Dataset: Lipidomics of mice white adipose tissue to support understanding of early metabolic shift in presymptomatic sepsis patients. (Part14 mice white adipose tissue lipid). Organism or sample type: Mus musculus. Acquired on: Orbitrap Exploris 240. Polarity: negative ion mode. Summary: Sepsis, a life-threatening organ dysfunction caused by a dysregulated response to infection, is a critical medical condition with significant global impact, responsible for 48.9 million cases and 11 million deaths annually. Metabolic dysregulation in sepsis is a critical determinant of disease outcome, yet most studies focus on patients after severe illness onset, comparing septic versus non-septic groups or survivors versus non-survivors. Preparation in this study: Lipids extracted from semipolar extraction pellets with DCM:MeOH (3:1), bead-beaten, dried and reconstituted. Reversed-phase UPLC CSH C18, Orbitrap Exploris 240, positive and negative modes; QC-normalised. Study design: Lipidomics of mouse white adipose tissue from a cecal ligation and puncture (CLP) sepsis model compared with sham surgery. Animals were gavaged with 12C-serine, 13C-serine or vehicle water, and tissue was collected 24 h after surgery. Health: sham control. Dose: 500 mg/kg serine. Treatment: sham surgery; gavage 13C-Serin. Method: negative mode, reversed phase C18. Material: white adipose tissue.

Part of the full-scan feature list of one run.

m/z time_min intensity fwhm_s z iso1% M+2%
1104.111 10.50 2.3e6 14 - - -
387.097 10.50 2.1e6 10 1 30 19
1042.242 10.50 2.0e6 11 1 105 90
1025.252 10.51 2.9e7 10 1 98 -
742.539 10.51 7.7e6 13 1 49 15
313.078 10.51 6.7e6 10 1 22 -
223.028 10.51 4.4e6 10 - - -
1106.110 10.51 3.2e6 14 1 76 59
1015.224 10.51 2.2e6 11 - - -
1093.239 10.51 1.5e6 12 1 96 -
1105.112 10.53 2.0e6 14 - - -
792.552 10.60 1.4e6 10 1 53 16
584.526 10.67 3.4e6 10 1 42 10
788.581 10.70 1.0e6 13 1 50 -
764.580 10.82 1.7e6 13 - - -
818.591 10.89 1.7e6 14 1 53 -
742.539 10.91 3.8e6 12 1 48 14
856.606 10.92 1.4e6 13 1 52 15
750.544 10.99 7.0e6 11 1 49 14
774.544 11.02 2.1e6 11 1 53 -
656.283 11.03 1.4e6 11 1 37 95
732.314 11.35 1.7e6 11 1 43 97
752.559 11.52 1.9e6 13 1 48 15
700.528 11.68 7.7e6 13 1 46 12
768.554 11.74 1.4e6 12 1 55 15
750.544 11.90 4.9e6 12 1 48 14
726.544 12.01 1.6e6 14 - - -
1011.200 12.08 1.0e6 11 1 94 89
806.591 12.10 2.4e6 14 1 46 14
855.659 12.49 1.5e6 14 1 54 18
900.594 12.49 1.1e6 15 1 51 17
832.606 12.51 1.1e7 14 1 50 14
1011.200 12.74 1.5e6 10 1 96 87
794.570 12.77 2.8e6 12 1 51 16
965.194 13.06 2.2e6 7 1 93 91
1180.127 13.17 4.1e6 5 1 83 68
1188.159 13.17 3.9e6 5 1 99 -
1169.243 13.17 3.7e6 5 1 101 85
1199.189 13.17 3.0e6 5 1 75 49
1198.188 13.17 2.5e6 5 - - -
858.622 13.17 1.3e6 6 1 55 17
1099.271 13.18 4.9e7 4 1 107 104
239.060 13.18 1.5e7 4 - - -
223.028 13.18 1.3e7 5 - - -
313.078 13.18 5.6e6 5 1 21 12
1091.241 13.18 5.4e6 4 1 72 52
202.079 13.18 4.3e6 5 1 12 -
1089.242 13.18 3.9e6 5 1 109 -
387.097 13.18 2.5e6 4 1 30 22
1178.125 13.18 2.4e6 6 1 112 -
240.058 13.18 2.2e6 4 1 9 -
224.027 13.18 1.8e6 4 1 12 -
203.087 13.18 1.6e6 4 - - -
241.056 13.18 1.4e6 4 - - -
225.025 13.18 1.3e6 4 - - -
744.554 13.19 2.5e7 5 1 47 14
1116.267 13.19 2.8e6 5 1 95 109
812.541 13.19 2.5e6 5 1 58 19
1167.258 13.19 1.9e6 6 1 112 -
1071.167 13.19 1.9e6 5 1 78 81
965.194 13.20 9.2e6 4 1 89 89
875.144 13.20 3.4e6 4 1 83 80
770.570 13.23 1.5e6 9 1 54 15
843.660 13.25 1.8e6 5 1 52 17
1011.200 13.26 2.1e6 4 1 94 86
852.656 13.28 1.1e6 5 1 55 17
969.192 13.29 1.6e6 4 - - -
784.345 13.30 1.1e6 5 1 50 99
612.557 13.37 1.4e6 4 1 38 8
873.670 13.38 4.4e6 5 1 55 -
846.621 13.38 1.3e6 5 1 37 -
1025.161 13.39 1.4e7 5 1 99 93
726.625 13.39 2.6e6 4 1 49 11
794.612 13.39 1.8e6 3 1 48 9
778.575 13.40 4.7e6 4 1 52 16
716.596 13.40 1.3e6 3 1 41 38
1175.179 13.40 1.0e6 29 - - -
951.233 13.42 2.8e6 4 1 87 82
681.524 13.42 1.9e6 4 1 56 14
1011.200 13.44 5.4e6 7 1 86 84
708.614 13.46 2.5e6 4 1 47 13
750.585 13.46 1.9e6 5 1 50 12
699.589 13.46 1.4e6 5 1 53 18
776.602 13.46 1.4e6 4 1 52 -
684.314 13.46 1.2e6 3 1 38 87
682.598 13.47 2.8e6 5 1 46 12
692.340 13.47 1.8e6 4 1 34 33
672.570 13.47 1.6e6 5 1 46 37
1079.187 13.48 1.2e6 3 1 83 90
965.195 13.49 2.5e7 4 1 90 85
875.144 13.49 8.8e6 4 1 88 75
803.105 13.49 1.3e6 4 1 78 66
893.155 13.49 1.1e6 3 1 86 82
696.614 13.50 1.6e6 4 1 48 13
686.586 13.50 1.1e6 3 1 60 35
722.555 13.52 2.9e6 4 1 44 11
760.346 13.52 1.3e6 5 1 44 92
1176.179 13.52 1.2e6 21 1 106 74
951.233 13.53 1.9e7 3 1 88 78
680.583 13.53 6.8e6 4 1 47 -
